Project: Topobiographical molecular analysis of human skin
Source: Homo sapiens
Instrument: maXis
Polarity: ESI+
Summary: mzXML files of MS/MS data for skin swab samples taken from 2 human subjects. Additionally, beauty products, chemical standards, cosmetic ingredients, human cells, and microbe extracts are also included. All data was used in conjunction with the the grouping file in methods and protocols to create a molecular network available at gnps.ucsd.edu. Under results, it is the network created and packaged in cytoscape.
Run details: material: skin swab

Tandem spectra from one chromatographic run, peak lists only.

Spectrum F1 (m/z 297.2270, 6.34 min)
strong (>30%): 279.2285 169.1205 123.1147
medium (5-30%): 277.2147 127.1105 109.0992 135.1157 155.1404 170.1249 121.1007 153.1252 280.2331 95.0840 93.0672 223.1598 128.1153 201.1756 151.1068 261.2204 233.2218 137.1309 163.0760 237.1873 173.1306 258.2507 252.2409 139.1091 177.0903

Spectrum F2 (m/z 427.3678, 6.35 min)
strong (>30%): 324.3241 325.3270
medium (5-30%): 326.3315
weak (<5%): 227.1756 97.1000 391.3116 395.3058 123.0381 245.1591 300.2392 302.1162 393.6867 327.2003 121.0985 125.0931 411.2917 417.8089 424.2750 424.8034 105.0680 197.0070 323.3028 153.0504 211.1144 241.0703 244.1640 324.2616 327.2650

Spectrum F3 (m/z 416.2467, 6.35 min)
strong (>30%): 319.2812
medium (5-30%): 320.2862 271.1568 151.0959 257.2438 321.2867 290.9081 258.2429 336.3059 227.1336 401.2344 231.1362 324.1721 329.1596 121.0613 124.9931 319.9120 414.1715 231.0456 240.0835 350.8859 409.7287
weak (<5%): 402.2013 414.2649

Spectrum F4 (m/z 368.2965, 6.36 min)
strong (>30%): 366.1375 106.0848
medium (5-30%): 345.2111 308.2650 307.2563 191.1052 327.1994 346.2098 351.3112 163.0744 289.1813 350.3009
weak (<5%): 109.1003 104.8969 107.0885 92.0578 274.1442 289.1306 237.1170 365.1343 199.1223 362.2080 273.1773 351.2473 339.1978 127.0688 245.0751 105.0701

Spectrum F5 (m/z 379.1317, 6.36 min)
strong (>30%): 377.2223 257.1184 318.1614 290.1626 313.1983 155.0883 236.0100 376.2239 195.1188 311.1679 273.1280 327.0565 334.1962 356.0029 251.0402 341.0091 377.2774

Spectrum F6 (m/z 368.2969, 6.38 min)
strong (>30%): 106.0848 366.1367
medium (5-30%): 307.2585 227.1265 350.3001 95.0840 308.2621
weak (<5%): 121.0985 98.0958 107.0890 365.1357 108.0884 327.1910 109.1015 336.1801 263.0726 332.7875 195.1446 335.2438 166.1687 245.2246 283.8340 351.3016 229.1327 366.3138 111.0423 113.0943 135.0755

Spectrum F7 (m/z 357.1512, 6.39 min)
strong (>30%): 163.0729
medium (5-30%): 105.0312 177.0888 91.0542 178.0992 295.2786 164.0763 257.1567
weak (<5%): 317.2188 351.0797 253.1141 355.2156 167.1054 207.1010 244.0678 319.2176 347.0161 125.0932 135.1148 298.2755 307.9463

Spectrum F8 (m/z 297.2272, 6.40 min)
strong (>30%): 183.1358 251.2336 279.2278
medium (5-30%): 141.1241 169.1560 252.2370 261.2165 121.0968 153.1275 233.2269 280.2374 170.1628 151.1458 184.1401 239.2294 123.1146 243.2065 149.0920 109.0979 135.1134 167.1096 121.0351 132.0883 149.1289 153.0932 193.1555 221.1894 91.0496

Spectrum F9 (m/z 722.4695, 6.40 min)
strong (>30%): 379.1496 705.4749 365.1344 201.1135
medium (5-30%): 247.2038 706.4664 377.1957 577.2907 366.1377 133.0842 161.1279 184.0746 287.1416 331.2117 377.2581 380.1516 401.2198 591.7562 151.1448 135.0755 141.1099 365.1844 611.4222 685.9340 706.3865 185.0497 299.1882 481.2566

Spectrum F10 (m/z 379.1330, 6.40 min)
strong (>30%): 377.2987 133.0842 177.0964 209.0282 334.2944 351.1541 105.0334 109.1003 195.1209 336.7526 357.9713 179.0916 257.1057 321.2221 376.2267 239.1019 243.0957 363.3057
medium (5-30%): 339.1533 359.2800

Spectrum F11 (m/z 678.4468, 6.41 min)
strong (>30%): 365.1332 337.1028
medium (5-30%): 366.1373 338.1033 662.4477 661.4579 221.1361 265.1654
weak (<5%): 601.3125 597.3436 397.2475 379.1477 665.3971 406.7161 595.3600 326.7079 367.1387 533.3133 91.0534 161.1380 177.1110 253.1489 391.1779 107.0829 163.1100 165.0914 301.2806 676.4540

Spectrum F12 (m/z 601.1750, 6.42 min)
strong (>30%): 365.1348 261.1049 366.1381 149.0571 164.0744 105.0299 121.0986 440.3815
medium (5-30%): 150.0640 233.0681 491.2524 177.1150 422.3714 423.3598 584.4663 277.1679 278.2348 385.2916 427.3316 595.4038 221.1362 262.1029 389.2654 163.0744 163.1126 169.1161 203.1715 299.1827

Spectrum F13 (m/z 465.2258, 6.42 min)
strong (>30%): 385.2898 386.2918 463.3028
medium (5-30%): 344.6757 311.1084 137.0886 112.0502 139.0721 169.1911 188.1021 166.0841 309.0988
weak (<5%): 219.1362 363.2941 431.2821 105.0294 133.0878 177.0891 224.8920 401.1580 137.0537 269.2581 111.0402 127.0330 205.1373 336.1801 336.2093 382.9562

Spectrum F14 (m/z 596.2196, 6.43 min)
strong (>30%): 163.0737 105.0324 149.0573 341.0978 193.0840 369.1244
medium (5-30%): 164.0755 509.2737 133.0817 287.1497 106.0342 221.1264 315.2978 365.1334 432.1248 589.3696 370.1249 170.0897 185.1174 257.1886 371.1662 577.3934 102.0656 143.1055 149.0258 233.9833 559.3492 157.0954

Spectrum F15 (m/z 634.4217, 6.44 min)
strong (>30%): 617.4229 618.4257 291.2269
medium (5-30%): 177.1098 619.4369 491.2854 133.0840 335.2600 337.1031 135.0774 169.0954 253.1458 247.2056 472.3605 221.1362 365.1424 529.3768 135.1125 265.1638 310.1957 626.8270 161.1314 219.1198 289.2207 309.1853 621.4081 117.0649 197.1438

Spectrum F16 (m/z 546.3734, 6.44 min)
strong (>30%): 529.3716 403.2300 530.3727
medium (5-30%): 133.0847 337.0956 291.2284 159.1178 177.1117 273.2102 265.1632 531.3676 121.0613 379.2922 404.2366 335.2610 292.2278 315.1790 119.0507 253.1395 349.1230 166.0918 177.1599 191.1093 197.1857 199.1533 338.1076 405.2340 435.2798

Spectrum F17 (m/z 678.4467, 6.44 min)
strong (>30%): 365.1326 337.1024
medium (5-30%): 366.1346 338.1053 661.4455
weak (<5%): 367.1441 641.4108 662.4525 385.2824 252.1598 659.4360 133.0865 184.0695 427.3069 205.1657 207.0324 273.8119 355.1745 271.1307 503.2892 623.4170 675.3632 107.0871 259.0797 396.1998 445.8332 129.0691 165.0940

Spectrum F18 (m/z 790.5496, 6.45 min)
strong (>30%): 788.5780 773.5699 273.2069 334.2509 679.8710 693.3271 774.5661 405.0299 649.7914 227.1173 400.9231 477.2872 117.0913 261.1029 262.1062 313.2653 337.1089 417.1672 481.1564 481.1970 687.5441 709.3489 788.4382 127.1518 364.2163 451.2946 506.3133 708.5020

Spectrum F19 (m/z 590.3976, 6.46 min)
strong (>30%): 573.3949 447.2561 574.4057
medium (5-30%): 177.1093 118.0756 291.2299 251.1221 588.3690 121.0663 107.0850 246.1938 265.1589 255.1541 247.2052 91.0477 292.2288 257.2491 335.2610 441.3317 147.0832 189.0877 254.1336 585.4327 131.0689 199.1280 243.1368 297.1674 304.1551

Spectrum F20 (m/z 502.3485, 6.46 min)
strong (>30%): 485.3471 359.2038
medium (5-30%): 486.3483 360.2095 487.3544 177.1100 291.2262 133.0830 247.2013 121.0665 335.2538 235.1251 221.1362 361.1969 165.0893 262.8179 163.0826 161.0068 253.1439 315.1687 105.0701 135.0806 178.1165 204.0992 210.1190 271.1491 336.2566 362.0908

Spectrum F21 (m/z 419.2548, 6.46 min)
strong (>30%): 163.0735
medium (5-30%): 417.1855 164.0798 105.0309 318.2004 182.0330 401.2099 267.8147 399.0859 151.1106 373.9137 331.2370 337.1175 398.2364 106.0383 378.2628 96.0839 97.0647 115.0521 134.0860 149.0525 183.9586 188.1048 217.1863 359.2051 140.9777 185.0578 196.1290

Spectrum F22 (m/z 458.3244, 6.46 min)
strong (>30%): 441.3174 315.1791 442.3281
medium (5-30%): 291.2273 316.1797 363.3091 165.0922 133.0860 155.0949 375.1372 317.1886 91.0545 105.0314 121.0964 189.0440 336.0525 443.3188 132.0917 149.0622 255.1552 299.2136 309.1476 415.3742 163.1481 176.1162 227.1259 333.1503 117.0612

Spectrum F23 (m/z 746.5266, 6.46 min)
strong (>30%): 744.5460 730.5347 403.4668 405.2499 457.2014 269.2417 680.7783 729.5292 127.0890 137.0979 141.0697 211.1318 251.1347 277.2374 282.0715 316.1963 427.2205 589.1233 645.2734 93.0678 133.1025 684.3987 743.3312 228.1235 245.0565 289.0968 334.1526 375.2142

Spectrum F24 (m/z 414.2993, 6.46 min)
strong (>30%): 271.1518 397.2872 163.0727 272.1552
medium (5-30%): 209.1185 133.0855 291.2299 165.0898 184.1097 132.1020 122.0653 333.2193 412.3468 105.0323 319.8659 137.9676 221.1332 313.2528 326.1152 121.0614 129.0670 136.1173 281.1607 358.2572 177.0862 183.0995 210.1248 211.1144

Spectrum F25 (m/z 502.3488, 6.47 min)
strong (>30%): 485.3440 359.2032
medium (5-30%): 486.3482 407.3316 291.2275 177.1089 360.2050 424.3632 121.0602 165.0898 193.1196 247.2034 292.2356 265.1676 429.0717
weak (<5%): 107.0857 144.0751 339.1794 348.1465 487.3445 222.1454 379.2843 119.0824 348.1131 121.0285 123.0425 185.0226 239.1415

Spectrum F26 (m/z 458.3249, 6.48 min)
strong (>30%): 441.3181 315.1791 442.3214
medium (5-30%): 316.1822 133.0823 336.2590 177.1137 335.2520 149.0549 317.1823 443.3381 226.1190 266.1320 316.2245 413.2455 121.0631 191.1024 197.0098 205.1970 221.1302 421.1888 439.2499 131.0689 173.1316 177.0144 178.9958 191.0557 199.1223

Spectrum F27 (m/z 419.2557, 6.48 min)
strong (>30%): 163.0734 105.0322
medium (5-30%): 417.1967 150.0712 240.1452 387.2086 164.0753 340.1651 354.2008 395.2307 164.9816 228.2346 271.1535 273.1504 279.1549 309.1791 123.0117 169.0426 339.1538 377.2658 112.0473 155.0957 171.1378 226.1519 329.2210 353.2099 380.2064 400.3101

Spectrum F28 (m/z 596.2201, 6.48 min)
strong (>30%): 163.0733 149.0573 193.0837 341.0966 105.0320
medium (5-30%): 164.0767 369.1286 221.1165 150.0600 106.0355 342.1062 579.2222 177.1094 355.1331 233.0732 133.0825 423.3132
weak (<5%): 399.1360 309.1886 237.1537 188.0993 343.0995 135.1124 375.1988 196.0148 132.9030 149.1350 243.1492

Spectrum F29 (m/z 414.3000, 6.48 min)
strong (>30%): 271.1512 272.1560
medium (5-30%): 397.2937 163.0698 165.0879 105.0316 209.1173 127.1459 91.0515 121.0655 135.0801 209.0483 379.3230 93.0716 374.6945 399.2805 183.1024 270.2899 271.1977 316.2316
weak (<5%): 133.0862 177.1092 265.1858 278.1716 394.3086 145.8993 193.1224 247.2055

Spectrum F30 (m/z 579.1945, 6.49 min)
strong (>30%): 163.0735 149.0573 105.0312
medium (5-30%): 193.0841 576.4081 571.9089 341.1016 233.0627 366.1320 164.0784 267.1547 338.1097 320.7483 150.0604 365.1209 221.1171 151.0617 247.1680 208.1552
weak (<5%): 133.0818 299.2308 399.1395 436.7742 563.8817 147.0749 232.1348 268.2118 330.8861

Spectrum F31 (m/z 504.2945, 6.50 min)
strong (>30%): 407.3340 424.3608 221.1375 239.1474 408.3351 485.3422 177.1130
medium (5-30%): 133.0847 486.3485 301.2780 425.3594 359.2016 498.8653 502.3665 406.2334 499.3609 291.2188 135.0408 155.0921 117.0956 168.1015 253.1489 377.2156 442.3389 388.9633 467.7921 489.3504 490.3504

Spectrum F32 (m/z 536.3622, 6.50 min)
strong (>30%): 528.3766 527.8787 530.3560 530.8540 513.0909 534.3372 133.0819 177.1070 526.8591 337.1053 508.8439 528.8718 275.1959 277.2241 494.8414 133.1071 296.1914 454.3957 510.2813 511.0214 439.2500 531.3409
medium (5-30%): 233.0930 512.2761 533.3631 102.0656 227.1636 377.2195

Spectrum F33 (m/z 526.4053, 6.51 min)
strong (>30%): 509.4017 507.3798 327.1977 510.4041 221.1366 524.4135 245.1353
medium (5-30%): 233.0687 227.1276 133.0838 520.8641 239.1463 277.1612 315.2948 328.1984 508.3864 309.1931 109.0650 295.6818 305.2032 357.2252 403.2399 494.8176 163.0684 242.7959 436.7701 439.2667 441.2733

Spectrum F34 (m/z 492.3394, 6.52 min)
strong (>30%): 483.8480 484.3499 490.3162 486.3244 490.8051
medium (5-30%): 484.8433 487.3356 462.3383 486.8279 395.2129 133.0834 392.7434 318.2075 199.1234 337.1152 243.1461 384.7323 393.2569 489.3438 395.7205 450.2856 336.1399 399.3123 419.1808 125.0843 177.1137 295.6852 424.1808

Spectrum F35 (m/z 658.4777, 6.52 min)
strong (>30%): 641.4802 642.4841 656.4854 365.1349
medium (5-30%): 459.2805 230.1537 265.1623 364.7818 572.2975 626.2197 643.4799 345.1667 243.1771 356.2130 444.2023 479.2437 127.1428 309.1022 329.1633 397.2394 621.4030 648.3882 111.1177 185.1362 311.2065 339.7070 443.2425 449.7921

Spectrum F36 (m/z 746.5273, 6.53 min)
strong (>30%): 483.3654 484.3659 729.5272
medium (5-30%): 315.2865 485.3717 177.1109 239.1449 271.2557 731.5361 133.0838 125.0976 744.5402 163.0735 227.1228 161.1178 583.7405 113.1303 98.9819 305.2414 396.2313 531.3775 730.5295 135.1009 143.0793 172.1285 245.1368 309.1830 391.2173

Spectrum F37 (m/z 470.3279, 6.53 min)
strong (>30%): 461.8347 462.3362 464.3116 468.2950
medium (5-30%): 468.8027 468.3846 373.2110 276.1483 465.3204 451.3626 370.7295 232.1246 464.8115 462.8365 133.0839 371.7289 440.3465 371.2334 373.7189 415.2567 452.3679 309.0917 337.2781 374.2366 450.2729 111.1156 243.1554 343.7571

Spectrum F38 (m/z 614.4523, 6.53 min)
strong (>30%): 597.4539 612.4644 598.4564 337.1021 199.1195 595.4388 415.2531
medium (5-30%): 270.1232 463.7458 121.0657 133.0809 271.2616 612.4025 299.1860 575.1738 161.0597 183.2130 197.1326 205.1486 253.1931 177.1067 183.1102 302.2994 317.1373 590.0115 593.3436 151.1078 178.1153

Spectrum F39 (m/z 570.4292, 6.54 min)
strong (>30%): 553.4321 233.0653 177.1091 554.4354 568.4430 371.2254
medium (5-30%): 287.1834 269.1774 549.8398 221.1378 271.2550 551.4088 490.3216 189.0407 207.0495 225.1486 313.2617 183.1021 243.1595 398.2641 411.2339 161.1152 529.0022 133.0844 199.1195 181.0927 261.1695 489.3133

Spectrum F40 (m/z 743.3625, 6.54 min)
strong (>30%): 483.3651 729.5339 484.3692
medium (5-30%): 427.1502 337.1051 450.2856 485.3693 482.7581 730.5314 428.1545 410.1635 725.3914 160.9891 259.1628 309.2070 125.0897 343.2191 525.3497 177.1128 203.0184 228.1205 268.8960 381.2072 109.0983 185.1173 233.0687 271.0651 338.1078

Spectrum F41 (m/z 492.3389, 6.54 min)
strong (>30%): 483.8469 484.3436 133.0857
medium (5-30%): 486.8220 484.8553 392.7383 486.3237 102.0657 384.2274 463.2450 490.3083 489.3403 289.1664 323.2263 405.1978 450.2012 301.2150 367.1589 440.3048 475.3721 211.1606 247.0868 370.7334 459.7556 215.1255 246.1127 188.0939 283.2648

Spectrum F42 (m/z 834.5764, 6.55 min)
strong (>30%): 817.5960 265.1599 818.5958 133.0832 117.0891 271.2596 819.5815 832.5811 428.1519
medium (5-30%): 283.1712 550.1523 427.1480 111.1198 151.0959 309.1809 331.1936 624.8026 97.0647 149.1326 161.1197 311.2276 452.7359 615.2875 177.1139 227.1277 533.0012 697.3429 770.0215

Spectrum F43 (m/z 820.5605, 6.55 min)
strong (>30%): 803.5707 804.5664 817.5899 133.0856 818.5959 177.1112 171.1128 181.1301 309.1966 134.0837 189.1315 598.4445
medium (5-30%): 245.1569 397.2412 441.2609 89.0592 113.1261 264.0765 301.2703 365.1376 406.2191 413.1001 508.4135 776.3404 207.1382 240.1483 283.1746 309.1651

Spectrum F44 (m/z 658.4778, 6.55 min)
strong (>30%): 641.4815 459.2726 656.4876 642.4799 265.1631
medium (5-30%): 315.2842 482.3824 177.1083 626.8866 639.4647 133.0830 221.1291 598.4688 642.3879 251.1001 427.1507 299.2755 383.2051 393.0362 165.8638 460.7367 462.1161 127.1473 208.0549 272.2711 521.0931 87.0444 117.0913

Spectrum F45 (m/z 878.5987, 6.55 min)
strong (>30%): 861.6195 145.1031 98.0998 315.2848 483.3699 121.1007 401.2097 193.1196 285.1016 408.3014 841.4911 127.0711 442.8534 646.8502 205.1401 338.0983 133.0865 169.0980 243.0935 278.0623 533.3409 852.4906 863.6050 107.0850 221.1362 409.7248 437.2980 485.0630

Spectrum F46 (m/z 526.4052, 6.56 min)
strong (>30%): 509.4026 510.4074 327.1979
medium (5-30%): 221.1327 177.1101 133.0833 507.3789 494.3097 337.2680 265.1619 524.4113 190.1143 163.0871 328.2001 428.7599 505.2905 353.2249 494.8199 123.0403 127.1100 391.2645 509.2073 524.8304 113.1328 199.1140 223.1482 283.1913 293.2085

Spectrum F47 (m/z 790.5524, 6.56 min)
strong (>30%): 773.5536 774.5677 133.0835 177.1044 592.3513
medium (5-30%): 591.3761 271.2631 151.9878 503.2967 183.2152 630.3211 249.1067 140.1456 353.2025 452.2495 588.2406 163.0719 221.1309 263.2386 309.2014 175.0939 445.3002 736.3362 205.1344 265.1599 272.2541 341.2515 528.4988

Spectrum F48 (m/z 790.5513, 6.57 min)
strong (>30%): 773.5563 774.5686 315.2878
medium (5-30%): 271.2598 177.1120 366.1349 554.4274 377.2157 133.0843 243.1617 117.0913 221.1401 151.1130 591.3557 135.0963 251.0812 107.0480 383.2207 493.1799 500.5987 121.0964 245.0783 267.1909 281.1807 354.2100 628.2463 775.4930 173.1343

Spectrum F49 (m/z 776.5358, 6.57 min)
strong (>30%): 773.5650 759.5407 774.5651 133.0821 760.5483 397.2389 221.1346 271.2485 682.9016
medium (5-30%): 177.1097 357.1968 265.1597 301.2825 509.4002 206.0009 244.1113 269.1830 414.2121 561.2457 707.3645 142.0704 183.2082 469.2208 525.1993 145.1031 407.2856 502.2860 592.3751

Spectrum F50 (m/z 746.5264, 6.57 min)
strong (>30%): 729.5320 309.1867 730.5367
medium (5-30%): 428.1499 221.1362 731.5209 177.1088 353.2101 315.2911 547.3279 181.1890 397.2409 527.9230 459.2783 97.1020 107.0809 293.2459 268.0914 508.5794 593.6924 99.1165 743.4086 284.1221 442.3389 553.3606 666.4746 685.5435 697.1906

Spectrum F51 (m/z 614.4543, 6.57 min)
strong (>30%): 597.4563 598.4584
medium (5-30%): 177.1079 612.4691 397.2410 271.2598 133.0837 599.4644 221.1378 337.1068 533.3396 251.0843 416.2430 415.2526 582.8667 331.2165 233.0656 611.4222 338.1019 222.1396 612.8901 539.4282 595.4473 583.8587 315.2826 509.4074 235.0813 386.7042
